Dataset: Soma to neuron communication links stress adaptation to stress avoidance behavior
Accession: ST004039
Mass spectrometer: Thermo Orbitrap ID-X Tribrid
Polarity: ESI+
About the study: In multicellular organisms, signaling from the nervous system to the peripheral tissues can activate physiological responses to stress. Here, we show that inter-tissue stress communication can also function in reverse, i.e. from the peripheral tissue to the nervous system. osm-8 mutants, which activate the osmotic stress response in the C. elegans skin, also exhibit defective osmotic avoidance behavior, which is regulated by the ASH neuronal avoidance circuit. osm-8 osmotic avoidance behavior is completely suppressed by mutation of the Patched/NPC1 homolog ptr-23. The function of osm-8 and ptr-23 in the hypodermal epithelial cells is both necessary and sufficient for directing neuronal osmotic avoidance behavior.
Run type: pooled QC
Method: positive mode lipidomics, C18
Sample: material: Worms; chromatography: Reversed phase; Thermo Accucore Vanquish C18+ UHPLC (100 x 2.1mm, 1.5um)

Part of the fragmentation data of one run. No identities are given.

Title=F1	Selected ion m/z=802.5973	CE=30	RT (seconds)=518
m/z        相対強度
---------------------
86.0963    22
95.0854    3
105.0705   2
146.9816   88
184.0731   47
597.4902   21
598.4883   4
619.3392   3
619.4695   100
620.4737   14
662.3276   2
743.4608   28
744.4651   4

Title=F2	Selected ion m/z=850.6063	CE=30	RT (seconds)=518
m/z        相対強度
---------------------
139.8624   2
161.9160   3
184.0732   100
184.0953   2
630.2808   2
792.5609   5

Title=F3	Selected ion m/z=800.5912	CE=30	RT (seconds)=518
m/z        相対強度
---------------------
184.0731   100
268.0468   2
331.2592   2
357.0244   2
500.3083   2
671.3082   3
742.5479   7

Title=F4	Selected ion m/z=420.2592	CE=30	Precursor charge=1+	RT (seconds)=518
m/z        相対強度
---------------------
50.8352    83
86.4136    90
88.1125    87
88.4931    83
95.1973    100
169.9091   80

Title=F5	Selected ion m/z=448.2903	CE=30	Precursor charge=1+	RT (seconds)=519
m/z        相対強度
---------------------
70.3349    30
73.1274    30
73.4837    32
78.5595    31
88.1121    100
191.1063   33
292.6474   31

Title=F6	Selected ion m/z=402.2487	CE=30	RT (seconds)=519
m/z        相対強度
---------------------
74.0960    80
88.1121    100
102.1278   57
296.7711   62
383.0931   57

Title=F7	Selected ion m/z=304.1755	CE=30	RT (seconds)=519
m/z        相対強度
---------------------
95.7792    100
125.1112   89
169.1908   78
290.9315   98

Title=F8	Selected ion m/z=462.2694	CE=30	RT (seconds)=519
m/z        相対強度
---------------------
58.8877    74
88.1119    100
99.0436    74
115.0757   72
226.1147   72

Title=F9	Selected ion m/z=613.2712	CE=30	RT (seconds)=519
m/z        相対強度
---------------------
69.5499    85
85.4463    74
97.6959    74
247.8634   83
283.5295   79
601.3375   100

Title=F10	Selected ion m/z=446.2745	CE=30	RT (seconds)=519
m/z        相対強度
---------------------
64.3648    42
88.1121    100
115.4965   42
258.9370   47
278.8969   38

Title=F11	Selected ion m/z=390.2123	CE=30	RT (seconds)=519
m/z        相対強度
---------------------
68.1624    10
149.0231   100
174.9467   10

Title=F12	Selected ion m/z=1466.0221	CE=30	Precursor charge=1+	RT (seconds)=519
m/z        相対強度
---------------------
184.0730   100
309.6996   10
742.5289   11
1225.8032  9

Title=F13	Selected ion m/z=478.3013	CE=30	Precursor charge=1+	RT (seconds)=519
m/z        相対強度
---------------------
88.1122    100
127.7537   29
146.5750   34
153.6727   35
160.1378   31
174.4328   37

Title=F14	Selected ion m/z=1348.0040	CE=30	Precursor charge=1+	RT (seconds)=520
m/z        相対強度
---------------------
184.0723   100
358.1517   12
533.3917   14
1060.1128  13
1175.5747  16

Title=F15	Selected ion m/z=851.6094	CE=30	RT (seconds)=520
m/z        相対強度
---------------------
90.8921    5
146.9819   27
161.9446   5
184.0732   100
185.0776   10
547.9550   4
647.2199   5
669.4856   50
793.4838   19

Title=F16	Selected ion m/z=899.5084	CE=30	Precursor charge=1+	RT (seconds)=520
m/z        相対強度
---------------------
144.8507   37
184.0732   100
319.9503   42
380.7276   42

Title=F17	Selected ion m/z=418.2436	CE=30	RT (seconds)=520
m/z        相対強度
---------------------
64.5280    95
65.2700    87
67.8084    100
88.5709    83
92.4503    93
240.9675   86
324.6579   84
402.3036   85

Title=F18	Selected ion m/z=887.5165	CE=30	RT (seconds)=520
m/z        相対強度
---------------------
119.0853   100
120.0889   16
129.0549   7
133.0653   12
135.0808   5
157.9209   5
184.0735   18
321.2996   5
427.2506   45
428.2540   53

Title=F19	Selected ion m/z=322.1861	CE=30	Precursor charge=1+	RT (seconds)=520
m/z        相対強度
---------------------
50.7639    79
91.9914    100

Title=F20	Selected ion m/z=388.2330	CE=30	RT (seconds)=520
m/z        相対強度
---------------------
61.6227    20
83.3549    18
88.1120    100
140.6225   23
142.2572   22
164.9275   22

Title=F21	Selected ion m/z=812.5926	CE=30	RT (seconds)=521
m/z        相対強度
---------------------
103.8810   5
179.0544   5
184.0732   100
274.7161   6
479.3933   6
629.5259   6

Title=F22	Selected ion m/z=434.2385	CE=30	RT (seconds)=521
m/z        相対強度
---------------------
63.9938    74
66.9631    65
88.1123    100
106.0310   70
212.9767   84

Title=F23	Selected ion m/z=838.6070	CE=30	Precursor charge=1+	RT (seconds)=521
m/z        相対強度
---------------------
184.0732   100
780.5601   5

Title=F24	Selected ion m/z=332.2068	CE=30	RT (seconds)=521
m/z        相対強度
---------------------
62.5363    94
71.3119    100
109.9354   95

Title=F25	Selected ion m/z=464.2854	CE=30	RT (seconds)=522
m/z        相対強度
---------------------
51.6403    83
74.0965    100
115.3222   86
419.1667   89

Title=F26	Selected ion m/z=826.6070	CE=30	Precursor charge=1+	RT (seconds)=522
m/z        相対強度
---------------------
88.0146    3
90.1264    3
102.0364   4
146.9815   8
184.0732   100
219.0171   3
327.2906   4
485.8391   4
611.5071   7
643.4710   8
691.4781   3
706.5686   4

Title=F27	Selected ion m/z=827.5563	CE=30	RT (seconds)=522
m/z        相対強度
---------------------
87.8814    6
102.0548   8
146.9818   32
184.0731   100
185.0760   10
285.0383   6
327.2905   19
479.2608   5
497.8741   7
611.5036   19
644.4708   8
645.4902   39
717.2839   6
769.4628   12

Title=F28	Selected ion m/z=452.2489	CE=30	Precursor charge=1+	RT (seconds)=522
m/z        相対強度
---------------------
61.6844    79
89.0597    100
96.6451    76
162.2894   78
308.0752   77
319.8727   74

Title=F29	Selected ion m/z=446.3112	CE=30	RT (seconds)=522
m/z        相対強度
---------------------
68.8951    31
88.1121    100
102.1285   30
117.9976   34
441.7133   34

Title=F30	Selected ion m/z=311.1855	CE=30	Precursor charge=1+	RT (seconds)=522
m/z        相対強度
---------------------
50.8270    98
105.2686   84
118.8741   100
129.2250   88

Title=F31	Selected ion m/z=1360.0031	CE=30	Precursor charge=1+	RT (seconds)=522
m/z        相対強度
---------------------
167.1036   35
184.0735   100
250.9291   31
480.4154   34
1050.4508  35
1304.1887  39

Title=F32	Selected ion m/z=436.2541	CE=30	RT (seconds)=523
m/z        相対強度
---------------------
149.0237   100
167.0341   31
218.8309   27
257.9464   30

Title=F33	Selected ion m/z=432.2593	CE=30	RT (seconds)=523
m/z        相対強度
---------------------
88.0418    31
88.1118    100
113.9144   33
114.0531   30
116.0002   28
123.9036   31
149.0451   32
171.1009   31
179.7812   33
332.1666   33

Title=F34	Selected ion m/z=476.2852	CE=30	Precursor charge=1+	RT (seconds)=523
m/z        相対強度
---------------------
67.3529    85
71.7534    88
431.7648   100

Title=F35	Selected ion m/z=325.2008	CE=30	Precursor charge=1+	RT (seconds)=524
m/z        相対強度
---------------------
58.2436    85
122.9082   100
131.6151   92
226.8806   96
293.4467   96

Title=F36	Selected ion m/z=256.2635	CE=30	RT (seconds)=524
m/z        相対強度
---------------------
56.9808    19
91.1111    17
115.1503   18
163.7968   19
256.2644   100

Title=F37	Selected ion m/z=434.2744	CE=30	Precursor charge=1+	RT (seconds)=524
m/z        相対強度
---------------------
50.0152    100
50.8269    86
71.5919    94
99.0755    92
119.5892   94

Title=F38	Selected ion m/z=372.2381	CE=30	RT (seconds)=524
m/z        相対強度
---------------------
55.6571    68
61.4050    63
82.3859    69
88.1120    100
116.3170   71

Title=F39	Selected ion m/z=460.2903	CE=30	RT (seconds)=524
m/z        相対強度
---------------------
60.6916    53
64.1829    57
66.8338    51
70.5455    55
159.0646   100
214.0183   53

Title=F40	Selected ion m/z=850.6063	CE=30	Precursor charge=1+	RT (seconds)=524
m/z        相対強度
---------------------
184.0731   100
792.5496   7

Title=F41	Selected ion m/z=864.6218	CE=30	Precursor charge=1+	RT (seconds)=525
m/z        相対強度
---------------------
184.0732   100
806.5770   3

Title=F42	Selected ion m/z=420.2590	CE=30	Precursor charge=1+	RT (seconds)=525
m/z        相対強度
---------------------
68.0260    92
69.8882    92
93.6705    100
95.2001    96
190.2024   93

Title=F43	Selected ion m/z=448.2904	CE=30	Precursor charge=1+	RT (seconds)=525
m/z        相対強度
---------------------
88.1120    100
173.9740   48
244.0035   43
353.1525   48
399.0284   44

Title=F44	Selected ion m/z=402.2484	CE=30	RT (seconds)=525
m/z        相対強度
---------------------
70.0618    53
88.1121    100
102.1278   53
208.0218   47
282.8825   51

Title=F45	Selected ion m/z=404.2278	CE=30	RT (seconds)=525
m/z        相対強度
---------------------
58.9170    96
64.8311    100
228.0666   99
338.7969   92

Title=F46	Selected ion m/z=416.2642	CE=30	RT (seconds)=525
m/z        相対強度
---------------------
56.4467    77
105.4662   92
116.4926   84
200.4108   71
203.5424   70
232.3770   73
257.3765   76
341.1773   100

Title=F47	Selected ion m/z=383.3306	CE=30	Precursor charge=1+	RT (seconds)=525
m/z        相対強度
---------------------
53.9491    17
132.8330   20
355.7968   19
383.3317   100

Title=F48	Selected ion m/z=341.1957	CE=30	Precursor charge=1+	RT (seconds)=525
m/z        相対強度
---------------------
50.0393    88
62.6182    88
131.9615   100
141.2490   87
143.4647   94
244.6771   85

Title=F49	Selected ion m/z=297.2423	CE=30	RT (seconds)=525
m/z        相対強度
---------------------
97.0637    100
128.5555   85
168.1127   79
257.1904   95

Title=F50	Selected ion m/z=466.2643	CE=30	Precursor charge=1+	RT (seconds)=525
m/z        相対強度
---------------------
51.0739    85
56.0723    100
58.0733    91
65.9248    88
89.0646    86
99.8771    90
186.0759   89
195.0252   90
201.8432   98
245.1463   99
265.8105   91
347.9844   92
435.7092   94
447.9191   87

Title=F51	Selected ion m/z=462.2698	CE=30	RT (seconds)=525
m/z        相対強度
---------------------
71.4039    72
74.4572    94
83.6929    85
87.8621    77
101.0600   100
118.3015   76
162.9441   93

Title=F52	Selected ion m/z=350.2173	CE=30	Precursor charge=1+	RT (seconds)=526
m/z        相対強度
---------------------
51.3978    98
66.4672    89
71.7305    96
90.4477    100
96.8916    97
170.5491   85

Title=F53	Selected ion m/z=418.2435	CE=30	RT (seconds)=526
m/z        相対強度
---------------------
74.3440    100
77.2068    90
114.6754   86
153.9981   92
233.1828   91

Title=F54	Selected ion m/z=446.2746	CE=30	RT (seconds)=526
m/z        相対強度
---------------------
80.9204    59
88.1119    100
207.0806   56
311.3383   61

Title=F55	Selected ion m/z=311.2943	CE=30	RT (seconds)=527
m/z        相対強度
---------------------
52.9364    88
53.2696    92
94.3428    98
101.3069   96
130.3783   100

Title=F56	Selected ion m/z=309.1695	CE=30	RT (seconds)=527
m/z        相対強度
---------------------
52.9954    97
53.0950    87
57.8571    96
109.0672   87
119.3042   90
128.2447   92
175.4543   100

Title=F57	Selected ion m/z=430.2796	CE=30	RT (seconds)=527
m/z        相対強度
---------------------
50.1942    79
53.5596    91
63.3685    83
70.1919    96
91.5372    95
106.0752   100
148.7160   90
231.5876   90
407.9019   92

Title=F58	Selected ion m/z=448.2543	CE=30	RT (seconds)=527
m/z        相対強度
---------------------
88.1121    100
161.0764   51
178.9188   52
212.8923   48
271.1673   46
365.3240   55
434.8387   48

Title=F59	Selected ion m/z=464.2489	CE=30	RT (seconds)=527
m/z        相対強度
---------------------
58.6562    83
61.6642    89
66.6610    84
136.2107   86
153.6648   100

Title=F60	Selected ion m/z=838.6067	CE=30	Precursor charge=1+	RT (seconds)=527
m/z        相対強度
---------------------
99.5783    4
115.2408   4
184.0730   100
312.0526   4
414.2144   5

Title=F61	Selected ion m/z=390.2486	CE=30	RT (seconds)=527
m/z        相対強度
---------------------
149.0232   100
275.2878   15
292.2936   13
306.8053   17

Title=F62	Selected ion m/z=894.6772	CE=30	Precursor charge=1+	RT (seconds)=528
m/z        相対強度
---------------------
93.9197    39
184.0738   100
198.8039   40
383.4449   36
540.0764   37
642.1462   37
862.3471   41

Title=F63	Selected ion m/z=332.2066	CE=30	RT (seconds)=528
m/z        相対強度
---------------------
56.7461    85
65.5843    95
203.1611   100

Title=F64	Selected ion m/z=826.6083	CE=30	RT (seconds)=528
m/z        相対強度
---------------------
184.0731   100
277.2767   4
358.4207   5
447.7241   5

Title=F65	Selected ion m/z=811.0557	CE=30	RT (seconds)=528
m/z        相対強度
---------------------
86.0964    9
125.0005   4
146.9821   7
184.0732   100
185.0765   24
186.0780   29
187.0815   4
210.0824   3
392.2749   3
490.3308   4
524.3113   6
631.4724   4
645.4886   6

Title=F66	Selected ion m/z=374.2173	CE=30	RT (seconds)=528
m/z        相対強度
---------------------
204.1930   100
209.2261   79

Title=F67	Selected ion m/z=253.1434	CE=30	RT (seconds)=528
m/z        相対強度
---------------------
151.1113   100
162.8171   93
190.9697   88
245.0083   93

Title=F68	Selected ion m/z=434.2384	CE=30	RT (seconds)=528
m/z        相対強度
---------------------
96.0612    83
99.8987    83
187.0618   84
282.2778   100

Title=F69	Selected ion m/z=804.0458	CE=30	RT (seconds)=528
m/z        相対強度
---------------------
86.0963    8
125.0005   3
146.9816   18
184.0731   100
185.0770   3
490.3309   2
524.3121   2
598.4934   3
620.4744   11
621.4753   3
631.4703   8
632.4768   2
744.4597   4
755.4617   3

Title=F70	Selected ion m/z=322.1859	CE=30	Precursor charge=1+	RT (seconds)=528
m/z        相対強度
---------------------
55.2207    88
70.2805    84
85.7202    84
106.5613   90
173.0630   100
190.4362   86
208.4265   87

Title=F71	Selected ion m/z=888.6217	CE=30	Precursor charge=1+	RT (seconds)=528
m/z        相対強度
---------------------
184.0740   100
240.7910   30
257.1148   28
279.8542   33

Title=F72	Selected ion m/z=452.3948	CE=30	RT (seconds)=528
m/z        相対強度
---------------------
51.2110    92
57.9869    90
82.7047    93
268.0162   100

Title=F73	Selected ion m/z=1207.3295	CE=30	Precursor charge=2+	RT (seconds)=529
m/z        相対強度
---------------------
184.0731   100
185.0773   12
490.3346   16
524.3174   19
526.3173   8
631.4736   13
632.4760   9
755.4666   12
756.4680   10
769.4822   7
814.5443   9
815.5435   9
829.5587   9
2394.5352  7

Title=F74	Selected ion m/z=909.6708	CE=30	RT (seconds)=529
m/z        相対強度
---------------------
126.8859   4
184.0732   100
300.0144   12
301.0151   12
368.0021   4
490.3303   7
524.3145   13
525.3157   5
645.4764   5
792.5704   6

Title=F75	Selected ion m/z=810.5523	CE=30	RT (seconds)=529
m/z        相対強度
---------------------
86.0964    6
87.1002    2
125.0000   2
146.9823   6
184.0732   100
185.0764   25
186.0777   23
187.0818   4
270.8298   2
524.3137   3
631.4706   5

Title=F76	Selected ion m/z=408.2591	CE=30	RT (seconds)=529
m/z        相対強度
---------------------
51.0709    93
77.8968    86
138.5711   81
226.6912   100

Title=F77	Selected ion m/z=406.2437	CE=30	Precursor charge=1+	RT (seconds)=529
m/z        相対強度
---------------------
53.2042    100
154.3908   77
168.5839   78
221.1307   71

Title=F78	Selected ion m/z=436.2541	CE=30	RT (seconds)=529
m/z        相対強度
---------------------
59.1157    84
61.4442    83
61.9879    83
63.4268    69
73.7018    79
78.5840    74
94.4938    77
149.0229   100
166.4969   73
169.4736   73
306.8400   77

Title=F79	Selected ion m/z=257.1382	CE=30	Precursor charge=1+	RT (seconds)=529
m/z        相対強度
---------------------
99.9132    100

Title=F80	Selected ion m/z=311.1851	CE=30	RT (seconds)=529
m/z        相対強度
---------------------
93.7835    78
94.0683    100
161.5184   86

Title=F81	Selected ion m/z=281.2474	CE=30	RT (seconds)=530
m/z        相対強度
---------------------
51.3344    92
54.9592    94
57.4003    93
139.1804   100

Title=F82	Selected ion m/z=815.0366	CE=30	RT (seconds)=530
m/z        相対強度
---------------------
86.0963    25
95.0855    2
121.1009   3
146.9816   69
184.0732   6
325.2737   8
487.2221   5
609.4880   11
610.4945   4
631.4694   100
632.4733   45
755.4618   29
756.4656   15

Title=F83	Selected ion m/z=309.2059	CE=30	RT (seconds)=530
m/z        相対強度
---------------------
53.6764    82
56.8874    75
62.4338    99
70.4421    86
72.1431    100
206.1328   78

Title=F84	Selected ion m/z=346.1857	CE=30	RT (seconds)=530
m/z        相対強度
---------------------
101.6219   100
104.5540   85
246.7625   91

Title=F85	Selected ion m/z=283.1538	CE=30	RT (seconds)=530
m/z        相対強度
---------------------
51.9802    97
62.2059    92
63.6420    94
72.9317    87
125.5714   100
214.2101   92

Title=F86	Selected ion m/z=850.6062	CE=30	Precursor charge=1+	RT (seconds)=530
m/z        相対強度
---------------------
184.0732   100
792.5579   5

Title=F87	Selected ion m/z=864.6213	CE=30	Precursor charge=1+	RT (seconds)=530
m/z        相対強度
---------------------
108.8050   3
123.7518   3
184.0732   100
276.3358   4
410.7053   4

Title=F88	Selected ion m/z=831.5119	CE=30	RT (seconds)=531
m/z        相対強度
---------------------
124.9995   2
184.0733   100
185.0766   8

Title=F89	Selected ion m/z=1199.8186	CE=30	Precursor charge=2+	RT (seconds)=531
m/z        相対強度
---------------------
184.0732   100
185.0774   6
490.3283   7
524.3141   18
525.3170   5
631.4700   35
632.4746   13
755.4611   19
756.4670   8
792.5620   14
793.5562   7
814.5332   27
815.5395   15
1579.1238  5

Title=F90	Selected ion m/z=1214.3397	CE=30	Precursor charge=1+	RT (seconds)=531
m/z        相対強度
---------------------
156.9323   27
184.0732   100
227.1457   35
318.9691   25
490.3309   39
524.3163   34
526.3209   38
623.4959   25

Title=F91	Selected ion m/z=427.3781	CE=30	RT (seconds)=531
m/z        相対強度
---------------------
51.4537    96
83.0852    80
170.3567   100
201.3260   95
306.0422   93
312.7057   99
